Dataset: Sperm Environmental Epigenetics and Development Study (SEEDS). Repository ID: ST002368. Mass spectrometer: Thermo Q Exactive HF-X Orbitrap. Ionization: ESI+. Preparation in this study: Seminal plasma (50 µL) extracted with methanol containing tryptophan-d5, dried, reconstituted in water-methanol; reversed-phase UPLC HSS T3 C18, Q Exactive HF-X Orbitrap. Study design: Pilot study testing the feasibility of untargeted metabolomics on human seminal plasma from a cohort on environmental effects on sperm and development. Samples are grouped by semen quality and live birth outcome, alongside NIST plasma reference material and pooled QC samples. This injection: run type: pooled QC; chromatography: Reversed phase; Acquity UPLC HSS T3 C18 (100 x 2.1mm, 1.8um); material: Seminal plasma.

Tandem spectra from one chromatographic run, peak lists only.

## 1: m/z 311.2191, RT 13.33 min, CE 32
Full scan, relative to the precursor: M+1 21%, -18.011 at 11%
311.2196 100%; 296.9157 1%; 279.2123 4%; 84.9595 1%

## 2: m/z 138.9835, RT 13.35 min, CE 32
76.9969 93%; 76.0488 100%; 52.0688 85%

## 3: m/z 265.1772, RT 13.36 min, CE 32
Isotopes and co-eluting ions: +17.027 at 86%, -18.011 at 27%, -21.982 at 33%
251.0099 65%; 237.9100 48%; 236.9582 34%; 232.9964 54%;
227.9531 57%; 220.9931 100%; 220.9508 32%; 208.8830 47%;
202.9861 74%; 84.9600 58%

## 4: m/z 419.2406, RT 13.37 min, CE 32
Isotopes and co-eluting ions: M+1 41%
419.2448 100%; 401.2339 17%; 387.1319 7%; 255.9459 7%;
80.9482 7%; 61.9503 7%

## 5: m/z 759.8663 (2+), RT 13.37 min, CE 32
757.8734 31%; 600.8969 11%; 599.8910 31%; 598.8931 100%;
596.8901 10%; 453.9279 13%; 439.9153 50%; 435.9272 14%;
405.8782 10%; 397.9058 13%

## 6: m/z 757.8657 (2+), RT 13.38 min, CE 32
916.8310 29%; 757.8580 60%; 612.9060 32%; 599.8939 37%;
598.8876 100%; 596.8959 38%; 594.8957 22%; 584.8907 19%;
439.9226 51%; 437.9237 21%

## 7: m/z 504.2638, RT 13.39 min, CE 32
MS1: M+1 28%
504.2642 100%; 486.2509 13%; 468.2282 5%; 450.2311 4%;
165.1908 3%; 80.9474 4%; 56.0262 4%

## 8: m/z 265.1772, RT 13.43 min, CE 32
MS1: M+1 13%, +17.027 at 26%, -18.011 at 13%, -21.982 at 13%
265.1799 100%; 251.0079 4%; 237.9096 5%; 236.9573 5%;
232.9949 5%; 227.9532 9%; 220.9941 12%; 202.9868 7%;
146.9741 5%; 84.9600 6%

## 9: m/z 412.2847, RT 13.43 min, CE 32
412.2766 100%

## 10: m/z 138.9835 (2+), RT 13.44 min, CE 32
272.3075 77%; 148.7511 100%; 100.9515 79%; 74.8338 74%;
56.4576 85%

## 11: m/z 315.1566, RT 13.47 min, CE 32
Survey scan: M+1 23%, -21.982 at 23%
315.1526 100%; 301.1141 6%; 301.0532 8%; 297.1873 7%;
259.0950 5%; 231.1381 4%; 157.1023 4%; 84.9596 4%;
80.9478 4%; 78.1034 3%

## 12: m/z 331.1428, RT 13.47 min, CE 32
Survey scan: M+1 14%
285.1353 13%; 269.2651 58%; 247.1242 39%; 229.1135 32%;
127.9489 11%; 113.9739 9%; 98.9841 100%; 84.9604 11%;
80.9482 13%

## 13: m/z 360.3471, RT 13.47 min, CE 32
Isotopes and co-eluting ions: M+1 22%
360.3450 100%; 302.7900 4%; 298.3114 13%; 217.0450 4%;
207.2273 4%; 88.0758 16%; 80.9479 6%; 71.0857 6%

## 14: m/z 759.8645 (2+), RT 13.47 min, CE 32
920.8428 11%; 757.8726 28%; 599.8955 34%; 598.8906 100%;
597.9086 11%; 596.8906 19%; 584.9014 11%; 453.9333 13%;
439.9136 47%; 405.8752 13%

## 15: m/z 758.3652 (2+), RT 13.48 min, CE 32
916.8341 14%; 755.8771 15%; 613.9077 14%; 599.8928 36%;
598.8915 100%; 596.8991 29%; 584.9079 18%; 440.9246 16%;
439.9105 48%; 291.8015 17%

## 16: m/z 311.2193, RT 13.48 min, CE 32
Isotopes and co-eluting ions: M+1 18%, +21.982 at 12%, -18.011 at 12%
311.2197 100%; 296.9138 1%; 265.0161 1%; 236.8784 1%;
225.0439 1%; 218.8699 1%; 208.8837 1%; 84.9599 1%

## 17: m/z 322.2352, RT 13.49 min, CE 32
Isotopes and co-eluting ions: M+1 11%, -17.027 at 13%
322.2376 98%; 308.9368 18%; 290.2091 100%; 224.8784 5%;
218.8700 11%; 208.8832 20%; 206.8696 5%; 190.8744 11%;
84.9597 5%; 72.9371 6%

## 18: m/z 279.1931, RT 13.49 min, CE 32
279.1961 57%; 251.0701 82%; 235.0105 14%; 233.0618 28%;
232.9251 12%; 223.0758 100%; 195.0815 53%; 167.0859 49%;
149.0239 40%; 84.9601 21%

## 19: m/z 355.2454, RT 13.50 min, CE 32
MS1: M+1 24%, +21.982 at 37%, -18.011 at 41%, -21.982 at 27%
355.2473 100%; 341.2379 41%; 323.1469 31%; 285.0187 21%

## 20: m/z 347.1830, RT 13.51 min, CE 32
291.1206 42%; 235.9401 43%; 233.0665 100%; 206.9270 57%

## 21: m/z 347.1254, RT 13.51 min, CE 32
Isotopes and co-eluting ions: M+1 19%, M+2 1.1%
347.1213 100%; 302.7915 1%; 233.0661 2%; 80.9471 1%

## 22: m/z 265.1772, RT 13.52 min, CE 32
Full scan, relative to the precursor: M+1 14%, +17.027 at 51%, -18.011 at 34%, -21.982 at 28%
265.1801 100%; 251.0079 8%; 237.9094 9%; 237.0908 8%;
236.9549 10%; 232.9951 7%; 227.9529 9%; 220.9953 14%;
202.9848 10%; 84.9600 8%

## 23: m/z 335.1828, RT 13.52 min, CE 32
320.9083 31%; 317.2074 100%; 303.1404 55%; 299.2012 69%;
193.0844 45%; 100.9507 38%; 93.8615 29%

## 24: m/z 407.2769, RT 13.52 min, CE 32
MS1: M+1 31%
407.2791 100%; 389.2639 5%; 116.2330 1%; 80.9472 2%

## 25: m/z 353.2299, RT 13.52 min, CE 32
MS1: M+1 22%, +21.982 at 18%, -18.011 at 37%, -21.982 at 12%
353.2326 100%; 335.2047 2%; 321.2164 2%; 302.7890 2%;
266.9831 2%; 80.9485 2%

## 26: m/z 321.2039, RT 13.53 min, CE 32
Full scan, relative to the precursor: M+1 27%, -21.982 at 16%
306.9407 60%; 277.0966 82%; 222.8816 100%; 100.9541 52%;
84.9601 68%; 80.9479 47%

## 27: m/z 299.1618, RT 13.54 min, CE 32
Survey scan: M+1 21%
299.3187 1%; 299.1616 100%; 299.0380 1%

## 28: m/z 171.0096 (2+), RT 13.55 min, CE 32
157.0181 100%; 156.9632 15%; 110.9569 79%; 108.9413 69%;
106.9568 15%; 95.9333 18%; 89.0710 23%; 78.9309 9%;
74.9309 22%; 72.0446 12%

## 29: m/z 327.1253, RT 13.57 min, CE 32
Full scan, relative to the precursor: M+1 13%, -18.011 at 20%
313.2054 6%; 298.9468 4%; 251.0040 4%; 191.1793 4%;
174.9925 28%; 135.1177 12%; 98.9843 100%; 95.0860 6%;
84.9596 4%; 80.9483 9%

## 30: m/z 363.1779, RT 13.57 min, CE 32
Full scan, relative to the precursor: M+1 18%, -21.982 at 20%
363.1750 100%; 331.1502 10%; 303.1540 4%; 299.9687 3%;
80.9478 5%; 76.9346 2%

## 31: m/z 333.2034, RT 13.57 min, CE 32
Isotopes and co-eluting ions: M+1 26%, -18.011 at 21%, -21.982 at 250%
319.1410 40%; 315.1963 100%; 301.1352 41%; 240.8450 24%;
220.8843 40%; 218.8685 84%; 145.0170 23%; 119.0869 23%;
98.9851 26%; 84.9601 32%

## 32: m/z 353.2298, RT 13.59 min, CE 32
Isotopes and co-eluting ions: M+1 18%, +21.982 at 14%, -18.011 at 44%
353.2303 100%; 339.1407 2%; 335.2003 3%; 324.9493 2%;
266.9852 2%; 183.9595 1%; 181.0832 2%; 84.9595 2%;
80.9483 3%

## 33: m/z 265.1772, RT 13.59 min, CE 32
265.1741 100%; 251.0097 13%; 237.9085 11%; 234.9614 9%;
232.9953 12%; 227.9523 14%; 220.9972 19%; 202.9852 12%;
146.9750 10%; 84.9601 15%

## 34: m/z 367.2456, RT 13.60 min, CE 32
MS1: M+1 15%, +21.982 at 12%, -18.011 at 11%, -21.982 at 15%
367.2462 100%; 335.2181 4%; 226.8998 2%; 136.8221 2%;
80.9482 4%

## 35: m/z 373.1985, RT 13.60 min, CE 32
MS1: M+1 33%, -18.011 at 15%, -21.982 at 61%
373.1972 100%; 85.0285 11%; 80.9477 2%

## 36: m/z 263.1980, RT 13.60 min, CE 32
248.9016 83%; 231.1376 27%; 230.8918 27%; 216.9206 21%;
208.8852 59%; 192.9117 50%; 190.8736 37%; 174.9013 85%;
84.9597 100%; 72.9374 26%

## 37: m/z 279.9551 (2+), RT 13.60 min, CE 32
265.9373 60%; 253.9058 15%; 235.8925 51%; 179.9036 12%;
161.8916 23%; 149.0236 100%; 143.8830 49%; 120.5430 12%;
109.1019 15%; 84.9599 35%

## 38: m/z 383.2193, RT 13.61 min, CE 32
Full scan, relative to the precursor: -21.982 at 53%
383.2159 100%; 369.1849 9%; 125.9445 8%; 80.9474 14%;
64.9978 7%

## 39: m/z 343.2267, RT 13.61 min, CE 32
315.8804 8%; 302.7663 11%; 297.8764 13%; 296.9135 7%;
240.2320 100%; 139.9199 6%; 84.9595 7%; 80.9482 6%

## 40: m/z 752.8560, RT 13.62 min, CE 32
439.9150 100%; 401.0241 68%; 328.2430 74%; 80.9473 76%

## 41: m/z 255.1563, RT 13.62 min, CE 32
241.0053 34%; 226.9831 24%; 222.9944 50%; 213.0101 48%;
208.9791 37%; 196.9575 15%; 194.9997 25%; 164.9898 20%;
139.0731 13%; 84.9598 100%

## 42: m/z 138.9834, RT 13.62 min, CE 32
111.0721 71%; 86.9242 100%; 76.9820 71%; 68.0158 63%;
67.9470 70%; 67.0271 80%

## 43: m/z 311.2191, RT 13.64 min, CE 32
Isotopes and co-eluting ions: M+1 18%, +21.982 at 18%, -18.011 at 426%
311.2197 100%; 296.9162 1%; 284.8796 1%; 282.8443 1%;
236.8797 1%; 225.0416 1%; 218.8682 1%; 146.9767 1%;
84.9595 2%; 80.9480 1%

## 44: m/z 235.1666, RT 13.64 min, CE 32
207.0544 75%; 206.9294 100%; 189.0441 73%; 188.9180 50%;
179.1073 54%; 163.0296 47%; 158.9060 56%; 140.8949 54%;
106.9642 54%; 84.9600 71%

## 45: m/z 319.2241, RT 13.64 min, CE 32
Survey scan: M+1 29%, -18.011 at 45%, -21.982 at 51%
319.2252 100%; 304.9384 10%; 220.8840 36%; 219.8740 6%;
218.8685 27%; 203.8793 6%; 202.8734 23%; 201.8658 6%;
98.9846 7%; 84.9603 6%

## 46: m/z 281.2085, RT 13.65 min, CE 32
249.1856 29%; 226.8948 21%; 221.1531 25%; 220.9065 26%;
208.8830 34%; 202.8947 17%; 180.8873 25%; 165.0909 100%;
84.9600 34%; 57.0703 31%

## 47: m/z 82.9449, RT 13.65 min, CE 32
82.9447 23%; 56.0497 63%; 55.0546 100%

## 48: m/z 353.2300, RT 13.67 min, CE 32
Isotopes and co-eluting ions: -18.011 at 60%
353.2314 100%; 338.9171 2%; 335.1990 4%; 324.9474 3%;
321.1344 2%

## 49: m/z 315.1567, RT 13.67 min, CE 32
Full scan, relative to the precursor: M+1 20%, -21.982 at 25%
315.1605 100%; 301.0589 16%; 297.3000 15%; 297.1824 8%;
296.2913 8%; 268.8657 6%; 84.9597 8%; 80.9476 7%;
66.0513 5%

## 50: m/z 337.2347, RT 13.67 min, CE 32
337.2380 100%; 322.9292 10%; 308.9742 11%; 308.9055 9%;
290.9615 11%; 258.8664 9%; 220.8840 23%; 218.8672 38%;
208.8847 9%; 202.8737 20%

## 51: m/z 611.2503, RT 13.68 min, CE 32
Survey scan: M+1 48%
449.1985 100%; 431.1847 17%; 375.1595 24%; 373.0240 20%;
335.0023 19%; 316.9936 23%; 210.9675 34%; 192.9569 32%;
154.9423 53%; 136.9309 77%

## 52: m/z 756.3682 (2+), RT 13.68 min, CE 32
1191.8203 38%; 598.8878 94%; 596.8868 45%; 521.9178 39%;
439.9186 100%; 311.7987 36%; 311.7053 32%; 144.2780 32%;
142.8298 31%

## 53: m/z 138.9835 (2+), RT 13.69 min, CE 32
246.1067 85%; 212.8002 91%; 158.2768 85%; 148.6804 85%;
147.8671 84%; 146.9625 86%; 115.0886 100%; 100.7996 89%;
70.5080 83%; 50.7045 84%

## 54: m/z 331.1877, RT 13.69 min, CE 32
310.7819 11%; 296.9549 13%; 216.8737 11%; 176.9910 17%;
174.9930 17%; 113.9542 13%; 98.9842 100%

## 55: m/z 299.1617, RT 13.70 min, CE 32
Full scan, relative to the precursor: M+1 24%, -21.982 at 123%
299.1597 100%; 285.8604 8%; 285.0301 10%; 270.8180 5%;
255.8610 13%; 253.8490 6%; 163.0573 4%

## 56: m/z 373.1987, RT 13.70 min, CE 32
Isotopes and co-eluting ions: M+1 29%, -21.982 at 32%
373.1941 100%; 294.4980 4%; 218.0261 5%; 85.0278 4%;
63.3121 4%

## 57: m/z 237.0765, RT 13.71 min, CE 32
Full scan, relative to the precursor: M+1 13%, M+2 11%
224.9635 12%; 224.0643 100%; 208.0698 21%; 205.9906 15%;
197.9263 21%; 196.9199 11%; 149.0593 12%; 107.0523 15%;
99.0799 25%; 84.9598 11%

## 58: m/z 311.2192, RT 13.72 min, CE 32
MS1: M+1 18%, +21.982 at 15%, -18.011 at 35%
311.2199 100%; 296.9188 2%; 294.0543 6%; 225.0424 1%;
220.8829 1%; 218.8679 1%; 208.8833 1%; 185.0427 1%;
84.9596 2%; 80.9482 1%

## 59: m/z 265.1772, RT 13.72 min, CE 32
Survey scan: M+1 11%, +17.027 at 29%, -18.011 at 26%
265.1770 100%; 251.0079 8%; 237.9091 7%; 236.9544 8%;
232.9962 8%; 227.9510 15%; 220.9952 17%; 202.9852 11%;
146.9744 8%; 84.9595 12%

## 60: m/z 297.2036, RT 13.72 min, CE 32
297.2011 66%; 285.0456 21%; 283.0307 100%; 281.0514 61%;
268.8210 28%; 266.9984 25%; 265.1785 55%; 265.0195 30%;
253.8652 53%; 73.0468 19%

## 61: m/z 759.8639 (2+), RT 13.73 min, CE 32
757.8585 27%; 612.8915 11%; 599.8936 32%; 598.8930 100%;
596.8972 19%; 453.9199 13%; 439.9136 52%; 437.9159 11%;
435.9238 11%; 397.9024 11%

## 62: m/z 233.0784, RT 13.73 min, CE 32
219.0282 22%; 205.0108 12%; 201.0447 100%; 191.0592 15%;
189.0170 9%; 173.0485 80%; 155.0379 25%; 100.9912 9%;
99.0804 10%; 84.9597 21%

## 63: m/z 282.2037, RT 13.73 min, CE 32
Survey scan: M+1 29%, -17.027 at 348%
253.8813 9%; 250.1782 100%; 84.9601 8%

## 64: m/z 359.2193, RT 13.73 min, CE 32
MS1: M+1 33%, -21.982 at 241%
327.1804 100%; 299.1569 71%

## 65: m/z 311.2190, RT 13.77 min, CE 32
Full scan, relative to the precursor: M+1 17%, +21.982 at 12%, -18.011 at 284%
311.2206 100%; 296.9093 1%; 294.0551 1%; 284.8799 1%;
250.8487 1%; 225.0449 1%; 218.8673 1%; 91.0556 1%;
84.9597 3%; 80.9476 1%

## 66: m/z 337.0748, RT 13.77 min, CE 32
322.9102 13%; 308.8994 12%; 290.9629 21%; 258.8641 17%;
220.8831 21%; 218.8674 51%; 202.8743 30%; 190.8769 12%;
129.0521 38%; 127.0367 100%

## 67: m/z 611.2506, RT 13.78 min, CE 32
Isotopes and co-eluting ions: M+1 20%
611.2505 100%; 449.1965 66%; 431.1860 21%; 373.0186 12%;
316.9946 19%; 298.9819 14%; 210.9678 18%; 192.9576 27%;
154.9412 34%; 136.9310 53%

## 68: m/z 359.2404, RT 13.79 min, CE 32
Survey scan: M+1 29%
359.2403 100%; 206.9994 1%; 164.6405 1%; 82.9447 2%

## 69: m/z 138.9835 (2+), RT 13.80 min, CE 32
212.8814 84%; 152.0306 88%; 140.5530 100%; 128.5544 84%;
69.2822 81%; 68.1534 77%

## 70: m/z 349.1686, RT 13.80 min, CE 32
335.1527 82%; 320.9550 3%; 317.1414 37%; 279.0905 3%;
272.9825 7%; 102.9694 6%; 84.9597 100%

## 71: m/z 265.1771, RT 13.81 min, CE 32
265.1735 100%; 251.0070 13%; 236.9569 14%; 232.9974 14%;
227.9529 20%; 220.9928 27%; 202.9855 15%; 190.9861 10%;
146.9739 14%; 84.9599 17%

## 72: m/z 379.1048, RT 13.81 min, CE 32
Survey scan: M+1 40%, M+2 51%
351.1139 55%; 331.0663 36%; 289.1099 100%; 231.0358 39%;
80.9488 42%; 66.0550 31%

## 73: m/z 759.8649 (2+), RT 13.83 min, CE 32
757.8649 30%; 599.8916 35%; 598.8917 100%; 596.8892 19%;
584.8962 10%; 453.9197 10%; 439.9146 45%; 435.9206 11%;
405.8746 14%; 397.9045 9%

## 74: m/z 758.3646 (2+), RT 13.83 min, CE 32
918.8115 16%; 917.8341 19%; 755.8684 19%; 599.8944 44%;
598.8923 100%; 596.8991 46%; 453.9264 17%; 439.9127 42%;
437.9190 17%; 405.8784 15%

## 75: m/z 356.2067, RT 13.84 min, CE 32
356.2045 100%; 343.3913 6%; 302.8130 11%; 263.1231 6%;
165.0908 8%; 162.1125 8%; 156.1387 8%; 134.1183 8%;
86.0965 23%; 58.0653 6%

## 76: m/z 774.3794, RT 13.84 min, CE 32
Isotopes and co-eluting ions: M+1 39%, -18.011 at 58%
598.8934 69%; 439.9165 100%; 188.3006 42%; 103.2936 40%;
69.8907 40%

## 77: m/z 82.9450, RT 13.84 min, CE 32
56.0498 65%; 55.0545 100%

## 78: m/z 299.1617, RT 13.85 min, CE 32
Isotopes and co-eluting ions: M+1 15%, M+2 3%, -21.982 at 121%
285.0282 100%; 283.0491 70%; 272.8539 41%; 271.8581 38%;
270.8151 56%; 255.8644 61%; 254.8510 40%; 215.1447 44%;
95.0863 45%

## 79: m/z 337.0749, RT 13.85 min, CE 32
337.0765 100%; 308.9733 4%; 308.9012 3%; 290.9629 3%;
220.8846 6%; 218.8671 13%; 208.8837 2%; 202.8730 5%;
127.0368 5%; 84.9598 3%

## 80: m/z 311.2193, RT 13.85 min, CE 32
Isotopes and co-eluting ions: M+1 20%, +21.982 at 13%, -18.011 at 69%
311.2205 100%; 296.9210 2%; 284.8824 2%; 236.8722 1%;
225.0448 2%; 218.8685 1%; 208.8806 2%; 84.9598 3%;
82.9452 1%; 80.9477 2%

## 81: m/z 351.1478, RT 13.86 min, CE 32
337.1320 100%; 322.9567 29%; 319.1203 16%; 304.9448 19%;
274.9794 8%; 220.8854 23%; 218.8681 27%; 202.8728 21%;
201.8677 5%; 84.9598 70%

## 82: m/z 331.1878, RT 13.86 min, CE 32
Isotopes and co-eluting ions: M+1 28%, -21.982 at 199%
317.1516 57%; 299.1633 17%; 295.1407 14%; 286.8584 11%;
285.1384 14%; 216.8725 13%; 176.9913 17%; 98.9845 100%;
80.9485 14%; 57.0701 21%

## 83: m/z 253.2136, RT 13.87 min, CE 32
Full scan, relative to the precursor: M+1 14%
253.2141 100%; 238.9454 1%; 197.1168 4%; 179.1080 1%;
175.0056 1%; 163.0054 1%; 141.0549 1%; 98.9844 3%;
84.9594 2%

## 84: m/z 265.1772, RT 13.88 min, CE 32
251.0064 63%; 232.9981 49%; 227.9514 74%; 220.9946 100%;
206.8671 42%; 202.9855 60%; 146.9745 46%; 96.9371 37%;
84.9598 70%; 72.9371 39%

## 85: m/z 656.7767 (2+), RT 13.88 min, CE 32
609.1904 18%; 448.1263 44%; 447.1377 88%; 286.0676 100%;
268.0595 41%; 243.0268 31%; 162.0762 70%; 142.0268 18%;
124.0162 21%; 109.0289 20%

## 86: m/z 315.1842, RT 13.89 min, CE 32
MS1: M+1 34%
301.0616 67%; 297.1775 43%; 285.0243 14%; 283.0447 18%;
279.1645 29%; 273.1359 18%; 255.1251 77%; 237.1160 26%;
84.9596 100%; 80.9474 15%

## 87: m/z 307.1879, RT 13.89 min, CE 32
278.8517 64%; 247.1201 35%; 229.1122 47%; 222.8836 56%;
220.8804 100%; 218.8693 55%; 204.8734 31%; 202.8687 28%;
84.9590 39%; 80.9478 58%

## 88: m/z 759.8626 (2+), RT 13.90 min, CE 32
757.8681 25%; 600.8960 11%; 599.8923 39%; 598.8909 100%;
596.8969 9%; 584.9061 10%; 453.9258 10%; 439.9160 41%;
435.9245 12%; 405.8734 13%

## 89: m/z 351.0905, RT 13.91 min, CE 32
351.0912 100%; 337.1302 38%; 322.9550 83%; 304.9420 56%;
274.9798 22%; 258.8631 12%; 220.8846 66%; 218.8693 80%;
202.8730 68%; 84.9596 31%

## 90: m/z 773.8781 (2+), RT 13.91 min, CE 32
917.8277 16%; 916.8413 34%; 757.8744 29%; 612.8926 17%;
599.8836 26%; 598.8915 100%; 596.8956 22%; 584.9162 25%;
453.9255 14%; 439.9174 38%

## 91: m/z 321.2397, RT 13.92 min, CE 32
321.2357 100%; 306.9417 16%; 222.8833 12%; 220.8651 8%;
206.8898 7%; 204.8733 12%; 76.0577 6%; 51.0150 6%

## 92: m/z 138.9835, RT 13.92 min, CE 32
77.4514 100%; 69.4747 90%; 59.1608 75%; 51.9196 74%

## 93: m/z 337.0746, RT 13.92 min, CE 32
337.0757 100%; 308.9717 5%; 308.9033 3%; 290.9599 4%;
258.8645 4%; 220.8840 7%; 218.8677 12%; 208.8863 3%;
202.8734 7%; 190.8727 2%

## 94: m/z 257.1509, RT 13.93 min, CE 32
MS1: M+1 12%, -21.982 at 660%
242.9934 15%; 242.9335 100%; 214.9357 15%; 210.9451 21%;
197.9568 16%; 196.9564 22%; 186.9375 14%; 179.0020 14%;
84.9598 54%; 80.9479 35%

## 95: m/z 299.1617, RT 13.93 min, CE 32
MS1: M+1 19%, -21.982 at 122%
299.1601 100%; 285.8589 10%; 285.0272 12%; 283.0459 9%;
281.1898 8%; 281.0484 9%; 270.8153 10%; 255.8598 13%;
253.8515 9%; 215.1427 8%

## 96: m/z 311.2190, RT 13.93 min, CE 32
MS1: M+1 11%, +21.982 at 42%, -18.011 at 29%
311.2224 100%; 296.9157 2%; 293.2112 2%; 241.0411 1%;
225.0439 2%; 164.9783 1%; 146.9756 1%; 84.9598 2%;
82.9442 1%; 80.9480 2%

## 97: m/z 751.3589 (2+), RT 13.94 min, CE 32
1038.1672 20%; 757.8476 25%; 612.8781 24%; 598.8989 100%;
596.9048 33%; 439.9156 53%; 437.9078 25%; 397.9105 18%;
380.7345 17%

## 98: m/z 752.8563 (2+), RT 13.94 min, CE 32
757.8680 12%; 711.8113 14%; 599.8886 38%; 598.8907 100%;
440.9216 18%; 439.9166 65%; 397.8990 21%; 302.8020 14%;
295.8133 12%

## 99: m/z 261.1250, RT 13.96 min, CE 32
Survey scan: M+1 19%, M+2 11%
261.1284 100%; 247.0524 1%; 233.1080 1%; 214.9619 1%;
201.0437 1%; 186.9284 1%; 169.9242 1%; 153.0238 2%;
135.0130 4%; 84.9594 2%

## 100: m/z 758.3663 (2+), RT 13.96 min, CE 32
917.8398 15%; 612.8937 12%; 599.8914 42%; 598.8914 100%;
596.8961 43%; 584.9077 13%; 453.9307 14%; 439.9169 35%;
437.9192 12%; 405.8718 15%

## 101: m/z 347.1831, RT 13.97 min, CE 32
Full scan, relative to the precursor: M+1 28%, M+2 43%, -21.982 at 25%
329.2507 100%; 308.8302 30%; 256.2392 26%; 233.0726 60%;
99.0814 28%; 80.9481 29%

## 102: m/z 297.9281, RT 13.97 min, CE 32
284.0296 30%; 283.9155 41%; 283.0304 34%; 282.0529 19%;
281.0510 18%; 271.8759 24%; 266.9984 21%; 266.0199 16%;
253.8661 100%; 84.9600 16%

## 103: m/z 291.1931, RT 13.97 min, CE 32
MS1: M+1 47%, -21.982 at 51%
291.1948 100%; 276.9459 18%; 259.1142 13%; 249.1851 56%;
220.8851 25%; 218.8664 73%; 208.8851 22%; 202.8751 16%;
176.0813 16%; 102.9480 10%

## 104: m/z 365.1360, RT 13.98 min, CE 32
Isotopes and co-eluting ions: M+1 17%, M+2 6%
365.1346 100%; 336.9305 16%; 329.2500 2%; 318.9192 3%;
220.8827 3%; 218.8680 10%; 202.8717 4%; 200.8579 2%;
80.9475 3%

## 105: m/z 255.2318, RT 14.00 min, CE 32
255.2333 58%; 241.0062 46%; 226.9818 29%; 222.9941 58%;
213.0102 55%; 208.9783 44%; 196.9575 23%; 194.9987 25%;
164.9889 23%; 84.9597 100%

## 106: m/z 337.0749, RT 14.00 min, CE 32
337.0752 100%; 322.9217 5%; 308.9716 5%; 308.9033 5%;
305.1250 4%; 290.9650 6%; 220.8839 9%; 218.8687 16%;
208.8830 3%; 202.8727 6%

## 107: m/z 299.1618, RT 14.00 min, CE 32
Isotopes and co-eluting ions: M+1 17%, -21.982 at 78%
285.8632 55%; 285.0285 88%; 283.0500 95%; 281.1905 56%;
272.8687 32%; 255.8623 100%; 254.8622 31%; 235.0681 53%;
95.0856 30%; 84.9599 39%

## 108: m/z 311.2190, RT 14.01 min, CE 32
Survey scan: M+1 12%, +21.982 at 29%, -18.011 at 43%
311.2196 100%; 298.8958 1%; 296.9148 1%; 225.0445 2%;
218.8694 1%; 146.9747 1%; 84.9595 3%; 82.9446 1%;
80.9480 2%; 73.0466 1%

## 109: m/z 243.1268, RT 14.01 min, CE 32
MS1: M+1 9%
229.1121 100%; 220.8848 5%; 211.1010 20%; 210.9764 3%;
196.9707 5%; 196.9189 3%; 99.0803 3%; 84.9597 4%;
71.9518 3%; 56.9651 10%

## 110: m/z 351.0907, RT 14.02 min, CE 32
351.0912 100%; 337.1343 11%; 336.9352 11%; 322.9568 58%;
304.9415 39%; 274.9798 16%; 258.8662 11%; 220.8839 43%;
218.8686 53%; 202.8745 39%

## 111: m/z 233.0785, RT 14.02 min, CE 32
233.0772 8%; 219.0286 18%; 205.0110 11%; 201.0448 100%;
191.0590 17%; 173.0486 77%; 155.0382 28%; 100.9912 8%;
99.0801 9%; 84.9596 17%

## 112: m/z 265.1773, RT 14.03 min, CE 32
251.0099 35%; 236.9556 46%; 232.9971 39%; 227.9513 100%;
220.9955 82%; 206.8690 31%; 202.9851 60%; 153.0734 48%;
146.9746 46%; 84.9590 32%

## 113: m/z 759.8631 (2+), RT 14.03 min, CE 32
757.8655 24%; 612.8968 9%; 599.8912 32%; 598.8911 100%;
596.8933 16%; 584.9005 10%; 453.9257 11%; 439.9153 37%;
435.9224 9%; 405.8739 12%

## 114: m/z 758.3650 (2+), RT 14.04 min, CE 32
917.8484 17%; 755.8640 18%; 612.9019 16%; 599.8914 40%;
598.8907 100%; 596.8962 46%; 584.9050 15%; 439.9153 39%;
437.9175 16%; 405.8791 17%

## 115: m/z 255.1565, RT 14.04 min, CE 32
241.0065 44%; 226.9829 23%; 222.9940 58%; 213.0102 53%;
208.9781 42%; 196.9580 17%; 195.0004 27%; 190.9692 16%;
164.9887 24%; 84.9597 100%

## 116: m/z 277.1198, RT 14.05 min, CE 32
277.1176 58%; 262.9291 8%; 236.8779 6%; 235.1688 100%;
208.8840 19%; 206.8686 6%; 179.1073 16%; 84.9594 12%;
72.9374 9%; 57.0704 9%

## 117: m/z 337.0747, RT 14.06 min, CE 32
337.0763 100%; 322.9276 3%; 308.9730 6%; 308.9016 4%;
290.9627 5%; 258.8620 4%; 220.8854 7%; 218.8685 18%;
208.8842 5%; 202.8733 6%

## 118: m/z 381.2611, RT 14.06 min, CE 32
381.2640 100%; 367.1824 3%; 350.8669 1%; 321.2397 1%;
277.2144 2%; 233.1495 1%; 171.0629 2%; 129.0517 2%;
127.0375 2%; 80.9478 1%
